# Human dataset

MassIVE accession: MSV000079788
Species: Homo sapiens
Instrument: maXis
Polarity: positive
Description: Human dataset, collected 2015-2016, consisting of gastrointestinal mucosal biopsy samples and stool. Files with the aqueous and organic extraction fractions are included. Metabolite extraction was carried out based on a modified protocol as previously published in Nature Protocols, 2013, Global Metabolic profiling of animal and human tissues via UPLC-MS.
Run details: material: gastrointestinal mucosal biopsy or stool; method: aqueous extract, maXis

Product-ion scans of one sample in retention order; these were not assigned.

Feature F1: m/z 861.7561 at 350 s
mass/charge	110.0696	111.0733	129.1036	130.0827	136.0778	150.0584	185.0913	220.1457	224.0966	237.1183	248.1593	248.1649	249.1676	282.1484	309.1476	337.1952	341.1712	365.1875	369.2151	390.1852	408.2353	421.7088	436.2318	465.1311	583.9409	584.3594	607.2405	658.3693	675.9445	722.3360	779.6913	785.7493	786.7236	855.7631	856.3936	861.7608
Height	41	23	35	30	21	19	28	19	17	22	22	21	26	22	20	59	27	31	20	17	17	18	52	21	18	18	19	23	17	17	21	18	29	21	17	100

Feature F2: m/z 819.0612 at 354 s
mass/charge	110.0717	120.0789	136.0760	157.0988	171.1121	197.1281	199.1069	203.1012	209.1028	221.1116	231.0980	266.1228	280.1309	282.1443	300.1528	301.1544	309.1599	318.1642	319.1640	320.1661	337.1978	351.1653	355.1772	408.2347	436.2314	465.2374	522.2366	594.3043	600.2900	622.2984	756.3586	756.8790	807.0829	807.7250	813.0543	813.7375
Height	30	19	15	12	35	9	51	13	16	28	12	13	9	24	30	10	10	100	11	9	42	10	9	14	37	17	12	9	15	14	9	10	10	9	9	9

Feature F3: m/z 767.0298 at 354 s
mass/charge	110.0698	120.0780	129.1013	136.0746	171.1106	173.0890	181.1090	183.0728	185.1657	192.0091	192.0763	199.1012	200.1140	209.1028	221.1095	229.1137	280.1395	300.1187	315.1675	318.1622	319.1714	358.2078	379.1507	399.1920	429.1553	596.3343	602.2372	604.3993	622.0267	652.4033	653.3097	660.7988	669.3275	716.2960	732.8904	755.3511
Height	43	50	53	70	28	25	25	36	26	36	29	42	27	100	39	28	35	28	24	73	27	25	29	25	25	26	26	31	37	25	35	36	26	26	25	33

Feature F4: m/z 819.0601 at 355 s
mass/charge	102.0531	110.0705	120.0796	171.1120	181.1065	185.0915	199.1070	203.0995	209.1024	213.0869	221.1133	226.1150	245.1236	266.1232	282.1443	294.1197	300.1565	301.1550	318.1643	319.1672	337.1611	337.1989	365.1913	408.2358	436.2315	465.2294	466.2364	493.2504	521.7345	622.2894	623.3006	756.3569	785.3597	807.0584
Height	8	39	43	51	12	11	43	7	14	8	18	7	7	13	20	8	22	10	100	14	10	32	26	7	23	19	7	11	9	16	9	14	7	8

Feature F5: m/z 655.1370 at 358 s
mass/charge	102.0679	124.0811	129.1021	133.0856	134.0901	142.0949	146.0910	149.0824	155.1003	166.0896	168.1046	169.0970	177.1116	178.1488	188.1026	210.1164	221.1350	239.7982	263.1208	295.1687	347.6829	355.1332	429.2253	454.2151	497.2083	503.8649	508.5306	515.7775	519.7444	561.3062	565.6475	576.2332	622.0168
Height	17	15	17	100	12	11	38	10	14	23	10	10	31	12	30	16	11	13	10	17	10	11	12	10	11	11	11	12	10	10	11	10	12

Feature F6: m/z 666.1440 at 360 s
mass/charge	102.0651	111.0415	113.0586	124.0794	133.0869	137.0626	144.0784	155.0994	157.0846	166.0876	174.0692	177.1095	178.1153	190.1191	199.1248	210.1135	221.1374	222.0842	227.1188	232.1195	243.1152	254.1382	265.1618	349.1853	424.7017	539.9976	611.3359	622.0250	623.0281	664.3781
Height	12	7	9	36	32	14	8	12	7	20	7	12	8	19	7	9	7	7	9	7	7	10	9	9	8	8	7	100	13	7

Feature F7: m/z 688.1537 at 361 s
mass/charge	102.0658	114.0484	117.0905	124.0784	133.0858	134.0901	138.0616	144.0746	146.0939	152.0614	155.0990	157.0655	161.1180	166.0907	168.1025	175.0877	177.1113	188.0997	188.1430	203.0727	205.1437	221.1348	262.1274	272.1096	375.2030	416.2189	468.2641	519.9926	540.0046	551.2563	587.3063	602.0246	622.0258	649.9749	650.9907	686.6331
Height	24	9	14	41	100	11	11	15	19	16	22	9	12	28	13	10	48	23	12	9	9	17	11	9	15	10	10	10	23	9	14	16	14	15	10	12

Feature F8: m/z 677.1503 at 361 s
mass/charge	113.0615	124.0806	131.0606	131.0771	133.0852	136.0777	153.0672	157.0939	160.0518	166.0844	177.1103	196.0769	196.0977	199.1223	210.1092	223.0788	262.1264	269.1042	310.1527	328.2099	454.3508	508.2568	511.2719	512.7355	517.2066	538.2456	545.4773	589.8038	610.2881	613.3478	617.6952	622.0282	623.3320	628.3705	661.3549	675.3799
Height	25	86	19	30	95	21	19	24	25	50	100	21	36	20	20	20	30	23	19	19	21	25	19	21	19	22	19	22	20	21	21	23	20	20	22	20

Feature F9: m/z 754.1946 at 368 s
mass/charge	102.0660	111.0708	115.0732	117.0924	124.0797	129.1023	131.0590	133.0854	134.0889	136.0759	144.0773	146.0927	155.0971	157.0989	166.0891	168.1061	175.0910	177.1117	185.0917	188.1004	190.1193	210.1163	221.1395	229.8232	235.7890	239.1495	260.1057	523.2449	622.0332	642.7149	752.6742
Height	38	15	14	19	39	26	27	100	15	14	49	19	28	15	42	15	14	90	16	26	16	29	20	14	15	14	14	12	13	13	29

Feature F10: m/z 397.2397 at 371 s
mass/charge	113.9708	115.9614	128.9842	133.9680	152.0520	158.9711	159.9663	164.0115	168.0014	186.1990	190.9736	192.9562	192.9755	198.9009	203.0001	207.9784	247.9333	248.9698	255.0738	268.8986	271.8996	278.8482	289.9503	310.9169	312.0484	312.1820	315.8922	319.1965	331.9566	338.2039	352.6735	361.4243	375.9526	390.8696	393.9328	393.9684
Height	47	100	53	80	46	45	77	45	55	45	49	56	54	46	46	50	92	59	51	54	55	45	50	47	55	47	53	80	49	47	45	65	51	45	54	70

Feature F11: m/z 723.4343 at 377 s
mass/charge	102.0675	120.0790	124.0799	129.1017	131.0606	133.0858	137.0582	144.0771	145.0183	146.0926	155.0978	166.0897	168.1051	177.1122	178.1137	188.1013	190.1198	199.1231	210.1174	221.1369	232.1301	254.1439	265.1640	284.1414	481.2610	701.4059	711.3808	721.4097
Height	70	11	33	11	10	100	12	47	12	33	34	58	22	94	12	43	19	12	16	24	12	30	13	12	14	12	10	10

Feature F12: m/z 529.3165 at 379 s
mass/charge	102.0664	117.0392	124.0809	126.0419	130.0472	131.0608	133.0852	137.0614	138.0323	139.0326	139.0500	140.0312	144.0750	146.0922	152.0608	161.0443	166.0897	174.0731	177.1118	188.1009	189.0429	196.0829	218.0961	221.1393	233.0731	240.1136	251.0841	277.0955	284.1317	287.1485	391.1921	393.2063	437.2464	481.2584	494.2687	525.2882
Height	64	16	61	18	17	30	100	20	17	30	22	21	57	35	24	16	59	60	93	22	29	31	22	27	21	15	21	28	24	15	17	15	21	23	16	18

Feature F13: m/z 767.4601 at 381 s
mass/charge	102.0666	104.0542	111.0402	120.0791	124.0788	133.0854	136.0736	144.0744	146.0941	149.0815	155.0958	166.0892	168.1057	174.0721	175.0944	177.1108	188.0991	192.1013	199.0963	210.1138	221.1395	229.1280	232.1269	254.1426	260.1068	277.0882	297.1587	389.8610	393.2067	425.2145	569.3127	639.3506	669.4097	676.1826	755.9201	765.8187
Height	27	11	14	15	27	100	13	34	20	12	13	26	16	12	13	54	17	13	11	16	11	15	14	15	11	11	11	14	11	12	14	10	11	10	10	10

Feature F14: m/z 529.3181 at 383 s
mass/charge	102.0667	111.0419	115.0710	124.0795	126.0245	133.0859	138.0307	144.0757	146.0725	152.0591	161.0657	162.0473	166.0898	168.1086	174.0711	175.0844	177.1105	183.0593	189.0410	190.1180	196.0836	207.0617	210.1080	217.0967	218.0979	221.1391	233.0702	233.1845	240.1123	251.0806	277.0956	350.6862	359.1841	419.2237	481.2685	525.2761
Height	47	27	26	25	25	89	27	82	33	25	28	29	51	24	26	28	100	23	25	29	63	36	25	37	39	35	79	25	30	28	36	30	23	41	38	27

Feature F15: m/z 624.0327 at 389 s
mass/charge	393.9703	413.9763	415.9728	455.9870	475.9915	477.9876	540.0061	558.0139	622.0293	624.0304
Height	2	2	2	3	3	5	12	4	100	3

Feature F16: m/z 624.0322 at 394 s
mass/charge	331.9535	393.9702	455.9863	475.9932	477.9893	540.0058	541.0078	558.0150	622.0291	624.0302
Height	2	3	2	3	6	12	2	4	100	3

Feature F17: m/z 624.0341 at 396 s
mass/charge	331.9522	393.9699	413.9759	415.9725	455.9868	475.9917	477.9890	540.0042	541.0074	558.0145	622.0286	624.0316
Height	2	3	2	2	2	3	5	13	2	5	100	3

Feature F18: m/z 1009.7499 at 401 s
mass/charge	110.0709	120.0796	121.0838	129.1014	172.0692	173.1255	187.1414	199.1029	216.0975	221.1218	240.1409	242.1468	243.1409	244.0905	273.1100	283.1335	327.2227	346.1478	356.1488	391.1638	405.2094	420.6917	477.2497	626.7079	639.3287	713.3128	716.4427	716.9337	823.5170	824.0157	840.3836	889.0375	889.5232	940.5655	997.0839	997.5790
Height	43	100	27	74	31	39	27	49	34	30	28	29	34	27	26	27	26	27	29	27	26	28	28	31	28	36	38	38	49	29	32	28	39	27	32	32

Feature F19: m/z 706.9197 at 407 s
mass/charge	102.0531	110.0680	120.0804	121.0851	129.1013	157.1370	169.1316	173.0582	183.1502	185.1651	186.1208	187.0660	187.1396	197.1264	198.0872	207.1117	216.0953	226.1164	227.1074	240.1387	242.1516	244.1339	257.1528	272.0834	286.1402	325.1782	356.1402	386.2364	394.1579	414.2374	415.7102	448.8654	492.2503	502.1928	573.8580	574.3788
Height	30	28	83	19	100	23	22	26	20	27	31	21	37	24	19	20	50	21	20	21	24	20	20	21	22	24	29	20	19	22	25	21	20	21	23	22

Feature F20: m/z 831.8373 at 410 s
mass/charge	101.0703	102.0532	110.0705	120.0798	121.0839	129.1022	136.0750	157.0974	159.0749	171.0783	173.1267	187.0710	187.1452	201.1243	215.1384	216.0958	216.1348	227.0993	228.1321	231.0966	233.0595	240.1331	244.0906	259.1056	286.1380	287.0971	299.1402	317.1424	347.1396	356.1465	573.8771	716.4373	716.9398	717.4449	823.5085	824.0099
Height	16	23	19	100	18	80	17	25	29	20	21	24	18	25	34	36	17	24	16	18	18	16	18	22	25	21	24	19	17	28	16	24	25	17	37	20

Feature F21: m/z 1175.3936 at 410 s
mass/charge	110.0730	120.0804	121.0835	129.1018	136.0770	170.0480	201.1195	214.1542	215.1346	216.0954	226.0772	259.1071	273.1527	420.2305	629.3425	649.5898	656.8325	685.6183	730.6237	823.4968	824.0135	835.3845	875.0926	889.0322	889.5261	903.7940	997.0408	1025.5760	1038.0741	1038.5739	1039.0682	1047.1049	1047.5977	1048.0972	1141.2761	1146.0817
Height	16	36	15	100	16	16	16	18	16	19	16	22	19	15	17	24	18	17	21	16	22	16	20	23	28	18	17	16	19	17	17	20	26	31	19	16

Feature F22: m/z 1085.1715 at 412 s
mass/charge	120.0788	129.1003	136.0745	159.0758	186.1233	225.1172	259.1085	277.1175	287.0968	299.1299	324.1267	356.1888	420.6944	453.2338	477.2464	478.2348	585.2942	630.9267	716.4452	716.9521	772.9766	823.5004	824.0062	840.3857	841.3832	843.8965	889.0228	889.5376	940.5368	989.0585	1039.5764	1047.0690	1047.1090	1047.6017	1048.0707	1048.1147
Height	100	58	25	24	25	25	53	29	31	24	30	33	28	27	24	26	26	30	30	28	26	26	27	40	27	30	27	33	26	28	26	27	26	39	25	29

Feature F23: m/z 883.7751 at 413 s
mass/charge	102.0551	110.0703	120.0793	129.1016	157.0970	183.1109	186.1243	187.1428	188.1028	199.0711	201.1223	205.1003	215.1388	216.0963	227.1021	231.0993	241.0787	242.1474	243.1339	259.1073	277.1171	288.1172	356.1415	463.2531	573.8749	631.3955	690.4032	716.4441	716.9375	717.4354	772.9887	773.4972	773.9815	823.5009	824.0092	824.5067
Height	17	18	100	96	38	16	20	32	25	17	18	28	47	51	19	20	21	22	20	17	16	20	27	18	17	16	18	33	30	18	18	18	16	25	23	25

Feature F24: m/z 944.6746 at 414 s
mass/charge	110.0736	120.0790	129.1014	130.0496	130.1015	136.0743	157.0938	159.0733	187.0728	187.1407	205.1000	207.1125	216.0985	228.1314	231.1119	233.0888	243.1350	259.1050	260.1355	286.1404	356.1505	387.1902	420.6913	630.4183	630.9122	716.4321	716.9375	767.4570	772.9614	815.4857	823.5076	824.0106	824.5084	840.4003	841.3836	889.0220
Height	28	100	91	26	25	23	25	45	39	31	25	30	38	23	24	27	24	32	23	31	32	27	33	39	29	44	42	33	59	30	40	44	33	27	26	28

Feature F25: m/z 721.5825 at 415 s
mass/charge	110.0717	120.0786	129.1017	132.0796	136.0781	141.0645	141.1000	159.0759	159.0928	159.1078	169.0988	185.1255	199.1056	201.0890	201.1254	207.1143	212.1030	213.1629	215.1373	227.1277	237.1297	249.1193	266.1193	298.1351	314.1352	366.1677	395.1976	398.2499	506.2799	553.2988	567.3074	637.2971	637.3475	640.1641	654.3528	698.4241
Height	82	100	80	27	28	25	34	22	27	22	58	44	27	24	25	26	28	38	27	26	42	30	26	23	27	25	24	22	22	28	22	24	25	26	32	25

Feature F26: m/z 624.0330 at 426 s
mass/charge	393.9689	413.9753	455.9869	475.9931	477.9882	540.0050	541.0050	558.0162	622.0286	624.0328
Height	3	2	2	4	5	13	2	5	100	2

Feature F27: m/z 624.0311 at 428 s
mass/charge	393.9712	455.9859	475.9925	477.9868	540.0048	541.0102	558.0140	622.0281	624.0327
Height	4	3	3	5	12	2	5	100	2

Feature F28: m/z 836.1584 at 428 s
mass/charge	110.0723	120.0824	127.0812	129.1027	136.0760	142.0639	159.0890	166.0842	173.1250	186.1221	199.1084	201.1204	215.1416	216.0974	220.1050	228.1290	235.1160	237.1365	242.1441	242.1864	245.1290	284.1339	386.2010	451.2638	469.2951	484.2366	485.2376	581.2842	582.8279	622.0256	638.3476	693.3630	716.9461	743.3362	799.9828	832.4594
Height	50	100	25	39	40	27	45	27	31	31	27	28	25	36	43	31	27	42	26	27	28	26	27	34	27	32	27	32	31	32	27	30	28	25	27	30

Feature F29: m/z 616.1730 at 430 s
mass/charge	110.0695	120.0796	129.1040	167.0560	183.1075	198.0765	265.8850	297.1346	339.2293	375.1195	400.9235	412.0419	443.9540	469.4190	495.2752	498.1483	499.1592	500.1580	501.0677	503.2798	509.2758	526.1799	543.1501	554.1947	555.1667	556.1662	557.1612	557.2277	558.1646	559.1837	560.1635	569.1178	601.1625	614.1805	614.6405	616.1750
Height	1	1	2	1	1	1	1	1	1	1	1	1	1	1	1	2	2	1	1	1	1	1	2	1	5	2	47	1	16	2	2	1	2	12	1	100

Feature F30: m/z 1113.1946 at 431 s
mass/charge	120.0804	129.1011	133.0609	136.0740	187.1477	191.0970	215.1384	216.0945	223.0640	226.0743	229.0833	232.1120	233.0912	242.1448	244.0931	245.0942	246.1081	247.0672	249.1217	260.1032	295.1277	302.0994	312.1541	357.1386	357.1730	359.1566	373.1450	468.1823	470.2238	473.1552	523.2159	528.2294	529.2198	799.3044	892.5712	1033.5250
Height	46	55	29	28	23	39	24	26	23	23	48	23	32	27	100	33	37	29	25	31	25	32	31	69	38	23	24	22	42	31	23	24	33	23	23	31

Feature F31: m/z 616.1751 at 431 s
mass/charge	498.1522	499.1498	543.1429	544.1474	555.1639	556.1620	557.1616	558.1636	559.1653	601.1432	614.1791	616.1742
Height	2	1	1	1	3	2	40	17	3	1	9	100

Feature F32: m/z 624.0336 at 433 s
mass/charge	393.9707	413.9779	455.9846	475.9918	477.9893	540.0049	541.0095	558.0146	622.0287	624.0327
Height	3	2	3	4	6	14	2	5	100	3

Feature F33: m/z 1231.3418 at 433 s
mass/charge	120.0791	126.0513	129.1023	136.0739	155.0806	228.1320	284.1258	325.2313	442.2087	498.1475	525.1932	570.1825	571.1736	572.1765	575.3115	595.3022	613.1655	614.1903	615.1635	616.1710	617.1786	628.9196	657.0729	681.5858	683.6449	711.3008	731.3931	829.1953	831.5466	868.4143	1182.2197	1195.2152	1210.9341	1226.8201	1229.3586	1231.3446
Height	21	16	13	22	13	10	23	12	12	12	13	11	29	15	11	11	11	12	100	54	22	10	11	11	10	10	11	11	10	10	12	10	10	12	11	39

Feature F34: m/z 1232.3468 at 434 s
mass/charge	120.0832	129.0656	129.1027	173.0746	183.0755	183.1095	189.1204	191.1138	199.0703	231.1225	241.1377	284.1239	333.1900	364.1337	397.2201	454.2279	458.1642	487.8315	569.1830	571.1733	573.1749	590.3113	614.1688	615.1683	616.1675	617.1744	618.2693	628.8198	662.7991	684.6080	713.6065	875.4053	913.1614	1096.5422	1230.3838	1232.3538
Height	10	10	14	12	10	12	10	10	10	12	11	12	12	12	10	10	9	10	12	25	10	9	10	100	50	29	9	11	9	10	10	13	10	10	14	43

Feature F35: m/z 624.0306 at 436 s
mass/charge	331.9527	393.9710	413.9773	455.9859	475.9929	477.9883	540.0052	558.0158	622.0284	624.0317
Height	2	2	2	3	4	6	13	4	100	3

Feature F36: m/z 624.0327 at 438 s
mass/charge	331.9543	393.9694	415.9717	455.9859	475.9933	477.9875	540.0049	558.0145	622.0288	624.0326
Height	3	3	3	3	3	5	13	4	100	3

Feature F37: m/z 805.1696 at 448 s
mass/charge	110.0723	113.1025	120.0798	121.0805	129.1002	132.0760	136.0766	147.0765	157.0965	159.0938	163.1004	169.1323	170.0580	185.0900	201.1201	213.0827	230.1502	284.1643	288.1227	297.1555	299.1697	340.2091	369.2187	383.2075	417.2056	427.1807	427.2529	542.2582	558.2507	600.3636	606.9893	628.3313	630.6932	733.4121	768.4256	798.1442
Height	37	25	45	30	100	25	31	22	26	39	22	24	29	22	31	33	22	24	24	26	22	27	26	22	21	26	21	22	21	26	22	24	21	26	28	24

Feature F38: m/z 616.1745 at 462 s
mass/charge	207.9096	225.1826	253.1358	270.1283	288.9381	309.1619	328.0876	337.9938	392.8278	412.4180	415.6537	426.0374	428.4055	432.9155	436.2679	442.3623	470.4635	478.3223	494.8682	498.1420	499.1468	507.4051	511.9701	555.1634	556.1728	556.7891	557.1625	558.1662	559.1661	573.1616	599.1733	601.1562	607.4159	613.4919	614.1732	616.1738
Height	2	2	2	2	2	2	2	2	2	2	2	2	2	2	2	2	2	2	2	4	2	2	3	3	2	2	36	13	4	2	3	2	2	2	7	100

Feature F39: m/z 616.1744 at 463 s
mass/charge	129.1108	200.1717	225.1975	232.1312	255.8851	266.7036	322.9492	355.1109	355.2159	374.8191	384.6776	397.7421	426.1715	448.3346	461.7754	470.1268	480.9243	496.5520	498.1517	511.4028	534.1399	542.8036	543.1375	555.1650	556.1817	556.9440	557.0051	557.1594	557.4702	558.1622	559.1755	561.2782	572.1631	594.4504	614.1768	616.1751
Height	3	3	2	3	3	3	3	3	3	3	3	3	3	3	3	3	3	3	3	3	3	3	3	4	5	3	3	58	3	23	3	3	3	2	6	100

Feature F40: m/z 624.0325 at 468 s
mass/charge	331.9540	393.9698	413.9785	455.9856	475.9940	477.9884	540.0064	558.0164	622.0287	624.0322
Height	2	3	3	3	3	5	15	5	100	3
